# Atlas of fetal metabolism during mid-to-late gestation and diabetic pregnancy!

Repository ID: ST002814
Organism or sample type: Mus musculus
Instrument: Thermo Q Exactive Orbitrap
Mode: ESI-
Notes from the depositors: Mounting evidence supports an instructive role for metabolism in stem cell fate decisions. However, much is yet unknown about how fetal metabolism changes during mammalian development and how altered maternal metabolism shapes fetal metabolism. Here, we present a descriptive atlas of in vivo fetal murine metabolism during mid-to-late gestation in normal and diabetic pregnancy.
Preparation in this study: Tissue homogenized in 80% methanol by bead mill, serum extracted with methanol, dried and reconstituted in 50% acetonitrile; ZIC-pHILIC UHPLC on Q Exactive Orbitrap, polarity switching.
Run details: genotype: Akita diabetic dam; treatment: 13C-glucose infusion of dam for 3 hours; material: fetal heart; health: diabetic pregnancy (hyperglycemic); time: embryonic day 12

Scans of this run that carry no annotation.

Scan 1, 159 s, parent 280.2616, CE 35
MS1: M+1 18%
<moz>280.2641 263.2381 104.0136 70.0284 60.0694 58.0285</moz>
<RelativeIntensity>100 3 2 1 2 90</RelativeIntensity>

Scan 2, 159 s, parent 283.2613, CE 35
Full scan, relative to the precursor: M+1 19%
<moz>283.3152 283.2639 283.1972 283.1409</moz>
<RelativeIntensity>2 100 1 1</RelativeIntensity>

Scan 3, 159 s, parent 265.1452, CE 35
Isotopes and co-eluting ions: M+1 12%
<moz>265.1475 97.0280 96.9824 96.9587 96.9314 85.0281</moz>
<RelativeIntensity>100 1 1 68 1 1</RelativeIntensity>

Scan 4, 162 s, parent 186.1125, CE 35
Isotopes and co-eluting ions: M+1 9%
<moz>186.1125 169.0856 168.1021 142.1225 125.1298 125.0958 125.0566 123.0804 97.0644 87.0436 57.0333</moz>
<RelativeIntensity>75 2 3 7 1 100 2 2 6 2 1</RelativeIntensity>

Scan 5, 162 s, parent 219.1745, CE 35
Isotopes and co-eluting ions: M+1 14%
<moz>219.1747 87.0074</moz>
<RelativeIntensity>100 1</RelativeIntensity>

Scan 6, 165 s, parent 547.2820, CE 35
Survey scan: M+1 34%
<moz>485.2816 53.9215 53.9187</moz>
<RelativeIntensity>100 5 1</RelativeIntensity>

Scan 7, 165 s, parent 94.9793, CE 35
<moz>94.9792 76.9686</moz>
<RelativeIntensity>96 100</RelativeIntensity>

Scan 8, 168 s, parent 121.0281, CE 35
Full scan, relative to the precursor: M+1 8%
<moz>121.0282 109.9224 93.0331 54.9058</moz>
<RelativeIntensity>100 2 6 1</RelativeIntensity>

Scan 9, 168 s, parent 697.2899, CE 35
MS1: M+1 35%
<moz>457.8827 374.2616 367.1656 361.1302 297.1253 280.2935 159.8994 120.8597 78.9579 60.9918</moz>
<RelativeIntensity>2 2 3 2 4 2 2 2 3 100</RelativeIntensity>

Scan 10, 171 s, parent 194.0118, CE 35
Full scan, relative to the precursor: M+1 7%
<moz>194.0119 176.9947 133.9906 124.0061 123.9709 121.9903 106.9794 106.0282 86.0235 80.9638 79.9559</moz>
<RelativeIntensity>100 1 1 45 1 4 10 1 7 19 8</RelativeIntensity>

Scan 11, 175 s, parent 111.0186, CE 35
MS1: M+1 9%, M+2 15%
<moz>111.0187 67.0176</moz>
<RelativeIntensity>100 10</RelativeIntensity>

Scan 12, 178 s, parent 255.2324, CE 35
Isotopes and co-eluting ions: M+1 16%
<moz>255.2905 255.2323 255.1851 255.1789 255.1322</moz>
<RelativeIntensity>1 100 1 1 1</RelativeIntensity>

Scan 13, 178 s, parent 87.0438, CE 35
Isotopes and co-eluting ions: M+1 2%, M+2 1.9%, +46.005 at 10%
<moz>73.0101 68.0298 59.0125 51.9180</moz>
<RelativeIntensity>100 42 74 34</RelativeIntensity>

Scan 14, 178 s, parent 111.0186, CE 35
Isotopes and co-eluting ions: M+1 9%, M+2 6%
<moz>85.0282 72.0600 69.0331 68.9943</moz>
<RelativeIntensity>7 4 17 100</RelativeIntensity>

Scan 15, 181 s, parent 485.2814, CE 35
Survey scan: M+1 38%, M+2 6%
<moz>485.2819 311.1687 53.9215 53.9187</moz>
<RelativeIntensity>100 1 5 1</RelativeIntensity>

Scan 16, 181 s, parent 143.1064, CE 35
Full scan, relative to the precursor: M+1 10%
<moz>143.1064 125.0600 99.0797 99.0436 87.9028 78.9987 73.0281 57.0330</moz>
<RelativeIntensity>100 1 1 4 1 2 1 1</RelativeIntensity>

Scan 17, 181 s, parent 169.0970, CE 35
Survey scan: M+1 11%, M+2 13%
<moz>169.0972 150.9876 125.0959 125.0341 96.9585 71.0124</moz>
<RelativeIntensity>100 14 13 10 9 7</RelativeIntensity>

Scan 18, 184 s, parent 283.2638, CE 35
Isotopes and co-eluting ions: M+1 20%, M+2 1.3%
<moz>283.3156 283.2638 283.1966 283.1565 283.1224</moz>
<RelativeIntensity>1 100 1 1 1</RelativeIntensity>

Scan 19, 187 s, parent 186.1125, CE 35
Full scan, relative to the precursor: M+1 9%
<moz>186.1125 169.0860 168.1018 142.1226 125.1311 125.0958 125.0567 123.0804 115.9603 112.0388 97.0645 87.0438 68.0493 57.0331</moz>
<RelativeIntensity>77 2 4 7 1 100 1 3 2 2 5 7 1 2</RelativeIntensity>

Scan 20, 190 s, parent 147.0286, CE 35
<moz>147.0281 87.0071 85.0280 73.0281 71.0487 68.9943 57.0332</moz>
<RelativeIntensity>100 55 37 45 41 40 62</RelativeIntensity>

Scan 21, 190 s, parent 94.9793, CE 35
<moz>94.9792 76.9687</moz>
<RelativeIntensity>90 100</RelativeIntensity>

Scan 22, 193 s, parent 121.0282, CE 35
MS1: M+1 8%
<moz>121.0282 108.0207 93.0331 66.9645</moz>
<RelativeIntensity>100 2 5 2</RelativeIntensity>

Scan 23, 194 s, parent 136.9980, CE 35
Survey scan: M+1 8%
<moz>136.9982 94.9793 93.0444 93.0333 93.0080 80.9638 79.9559 65.9971 65.0132 64.9688</moz>
<RelativeIntensity>78 16 26 7 5 3 8 100 5 1</RelativeIntensity>

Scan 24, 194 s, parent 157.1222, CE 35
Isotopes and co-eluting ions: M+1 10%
<moz>157.1222 113.0594 90.9697 90.9650 59.0125</moz>
<RelativeIntensity>100 13 9 2 2</RelativeIntensity>

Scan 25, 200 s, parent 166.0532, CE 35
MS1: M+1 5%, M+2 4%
<moz>144.8977 130.9584 124.0753 96.0442 94.0276 82.9593 81.9517 68.9944 58.9817</moz>
<RelativeIntensity>8 7 21 34 8 7 100 8 6</RelativeIntensity>

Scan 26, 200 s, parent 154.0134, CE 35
<moz>113.0595 112.0137 111.0802 111.0266 111.0187 111.0075 97.9996 83.0126 74.9624</moz>
<RelativeIntensity>19 14 34 16 46 100 49 25 14</RelativeIntensity>

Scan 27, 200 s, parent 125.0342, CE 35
<moz>125.0344 89.0338 81.9624 74.0812</moz>
<RelativeIntensity>100 31 31 29</RelativeIntensity>

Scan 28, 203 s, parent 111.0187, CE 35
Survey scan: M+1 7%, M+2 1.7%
<moz>111.0187 68.0128 67.0175 60.0867</moz>
<RelativeIntensity>100 2 3 1</RelativeIntensity>

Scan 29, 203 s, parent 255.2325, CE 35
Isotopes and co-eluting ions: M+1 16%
<moz>255.2326 255.1875 255.1786 255.1190</moz>
<RelativeIntensity>100 1 1 1</RelativeIntensity>

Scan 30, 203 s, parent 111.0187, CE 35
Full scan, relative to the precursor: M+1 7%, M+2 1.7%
<moz>104.9369 93.0163 85.0278 69.0331 68.9944</moz>
<RelativeIntensity>6 5 7 15 100</RelativeIntensity>

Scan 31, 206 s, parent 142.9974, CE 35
<moz>127.0024 101.0593 100.9840 99.0800 87.0076 83.0488 83.0122 73.0395 71.0489 69.0331 57.0332 56.9944</moz>
<RelativeIntensity>24 31 19 11 44 22 11 9 19 17 9 100</RelativeIntensity>

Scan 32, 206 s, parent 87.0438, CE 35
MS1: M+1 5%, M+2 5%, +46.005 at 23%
<moz>87.0438 59.0126</moz>
<RelativeIntensity>100 2</RelativeIntensity>

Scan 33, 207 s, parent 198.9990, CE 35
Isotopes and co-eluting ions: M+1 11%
<moz>181.1337 180.9430 155.1064 146.9864 130.9911 129.0368 128.9956 128.9590 115.0583 114.0549 97.9993 68.9944 58.9925</moz>
<RelativeIntensity>15 1 2 17 3 2 100 1 4 3 1 26 24</RelativeIntensity>

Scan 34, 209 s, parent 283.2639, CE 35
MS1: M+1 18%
<moz>283.3856 283.2639 283.1268</moz>
<RelativeIntensity>1 100 1</RelativeIntensity>

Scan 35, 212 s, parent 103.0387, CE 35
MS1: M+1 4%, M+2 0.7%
<moz>103.0387 101.0231 92.0023 85.0281 68.9786 59.0236 59.0125 57.0333</moz>
<RelativeIntensity>100 2 1 3 1 2 5 46</RelativeIntensity>

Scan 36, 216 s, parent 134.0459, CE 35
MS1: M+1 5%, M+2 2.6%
<moz>134.0459 107.0349 92.0241 80.9638</moz>
<RelativeIntensity>100 11 2 26</RelativeIntensity>

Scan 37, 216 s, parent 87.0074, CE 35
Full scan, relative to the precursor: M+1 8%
<moz>87.0073 59.0125 50.9640</moz>
<RelativeIntensity>100 13 4</RelativeIntensity>

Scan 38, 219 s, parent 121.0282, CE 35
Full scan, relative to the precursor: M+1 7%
<moz>121.0282 114.5405 93.0330 80.3003 71.8554 70.8424 58.5438</moz>
<RelativeIntensity>100 3 6 2 2 2 2</RelativeIntensity>

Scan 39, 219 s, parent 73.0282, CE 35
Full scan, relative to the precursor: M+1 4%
<moz>73.0281 72.9916</moz>
<RelativeIntensity>100 1</RelativeIntensity>

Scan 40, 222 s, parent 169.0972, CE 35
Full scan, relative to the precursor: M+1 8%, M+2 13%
<moz>169.0971 135.0792 125.0959 91.0642 81.9516 71.0126 59.9323</moz>
<RelativeIntensity>100 3 10 4 4 5 3</RelativeIntensity>

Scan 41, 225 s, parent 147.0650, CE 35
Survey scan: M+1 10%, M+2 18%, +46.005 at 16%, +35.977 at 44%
<moz>140.3025 135.9712 101.4654 93.2096 86.2134 78.9575 59.0125 53.4819 50.8011</moz>
<RelativeIntensity>36 40 40 41 40 39 100 27 25</RelativeIntensity>

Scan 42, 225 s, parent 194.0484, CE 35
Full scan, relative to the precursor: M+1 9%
<moz>173.9694 152.0014 138.0028 124.0062 106.9795 79.9558 59.9460</moz>
<RelativeIntensity>20 88 19 100 18 18 12</RelativeIntensity>

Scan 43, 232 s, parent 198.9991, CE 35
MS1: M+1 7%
<moz>181.1343 180.9431 158.9869 153.0046 146.9864 130.9917 129.0344 128.9956 128.9532 124.0061 115.0585 114.0547 68.9944 58.9926</moz>
<RelativeIntensity>3 2 1 2 14 2 2 100 1 2 3 1 22 21</RelativeIntensity>

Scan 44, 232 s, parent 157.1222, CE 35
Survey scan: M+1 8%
<moz>157.1223 130.1683 113.0595 90.9699 83.9750 57.9999</moz>
<RelativeIntensity>100 2 22 10 2 2</RelativeIntensity>

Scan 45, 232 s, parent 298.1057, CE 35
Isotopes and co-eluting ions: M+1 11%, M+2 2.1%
<moz>298.1059 279.9070 180.0422 130.0862 78.9577 78.9180 69.8890 55.9670</moz>
<RelativeIntensity>100 3 67 6 2 2 1 1</RelativeIntensity>

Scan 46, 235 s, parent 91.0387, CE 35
<moz>77.9058 75.9608 74.9894 65.0607 59.0125</moz>
<RelativeIntensity>5 19 100 5 12</RelativeIntensity>

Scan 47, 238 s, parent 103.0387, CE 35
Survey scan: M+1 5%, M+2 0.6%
<moz>103.0387 59.0125 57.0332</moz>
<RelativeIntensity>24 100 3</RelativeIntensity>

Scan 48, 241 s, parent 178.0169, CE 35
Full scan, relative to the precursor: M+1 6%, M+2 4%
<moz>178.0169 150.0219 133.9905 121.9904 114.0548 106.9795 94.9794 80.9638 79.9559 75.0073 70.0285 68.0128</moz>
<RelativeIntensity>100 13 2 2 1 12 2 24 10 1 11 1</RelativeIntensity>

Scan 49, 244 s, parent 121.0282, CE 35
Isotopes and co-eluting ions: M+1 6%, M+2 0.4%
<moz>121.0282 93.0332 63.0024 56.9164</moz>
<RelativeIntensity>100 7 1 1</RelativeIntensity>

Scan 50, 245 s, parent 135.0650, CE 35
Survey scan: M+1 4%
<moz>135.0649 103.0386 92.0242 90.9700 87.0652 87.0438 87.0201 85.0281 71.0125 69.0332 55.0176</moz>
<RelativeIntensity>14 2 1 1 2 100 2 16 8 9 5</RelativeIntensity>

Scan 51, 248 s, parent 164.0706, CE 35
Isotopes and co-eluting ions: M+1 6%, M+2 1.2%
<moz>164.0706 147.0949 147.0683 147.0440 146.9980 120.0440 119.0488 72.0077</moz>
<RelativeIntensity>52 1 1 100 1 1 2 33</RelativeIntensity>

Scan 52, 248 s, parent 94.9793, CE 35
<moz>94.9792 76.9686</moz>
<RelativeIntensity>68 100</RelativeIntensity>

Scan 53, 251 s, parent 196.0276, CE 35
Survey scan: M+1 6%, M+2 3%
<moz>196.0275 185.1070 177.9269 155.8384 152.0012 124.0419 124.0060 106.9794 88.0389 80.9731 80.9637 79.9559 79.9353</moz>
<RelativeIntensity>100 1 1 1 27 1 36 8 2 1 3 5 1</RelativeIntensity>

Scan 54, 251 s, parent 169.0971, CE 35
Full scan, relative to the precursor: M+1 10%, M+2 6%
<moz>169.0971 140.0445 125.0957 125.0341 82.0283 81.9514 71.0125</moz>
<RelativeIntensity>100 3 11 11 3 3 7</RelativeIntensity>

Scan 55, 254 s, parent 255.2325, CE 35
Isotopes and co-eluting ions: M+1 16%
<moz>255.2324 166.0534</moz>
<RelativeIntensity>100 1</RelativeIntensity>

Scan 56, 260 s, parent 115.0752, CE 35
<moz>115.0751 97.0284 71.0489 71.0125 68.9944 59.0124</moz>
<RelativeIntensity>37 4 9 100 6 5</RelativeIntensity>

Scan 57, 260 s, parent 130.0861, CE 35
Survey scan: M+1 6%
<moz>130.0861 88.0391 58.0285</moz>
<RelativeIntensity>100 5 1</RelativeIntensity>

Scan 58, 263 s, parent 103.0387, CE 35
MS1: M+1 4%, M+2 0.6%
<moz>103.0387 73.0281 59.0125 57.0333</moz>
<RelativeIntensity>32 55 100 2</RelativeIntensity>

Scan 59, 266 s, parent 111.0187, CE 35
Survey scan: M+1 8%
<moz>111.0187 88.0773 66.9045 58.9311</moz>
<RelativeIntensity>100 1 1 1</RelativeIntensity>

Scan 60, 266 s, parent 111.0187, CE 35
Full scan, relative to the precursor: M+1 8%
<moz>84.0494 83.0068 69.0330 68.9944 67.9628</moz>
<RelativeIntensity>8 7 7 100 6</RelativeIntensity>
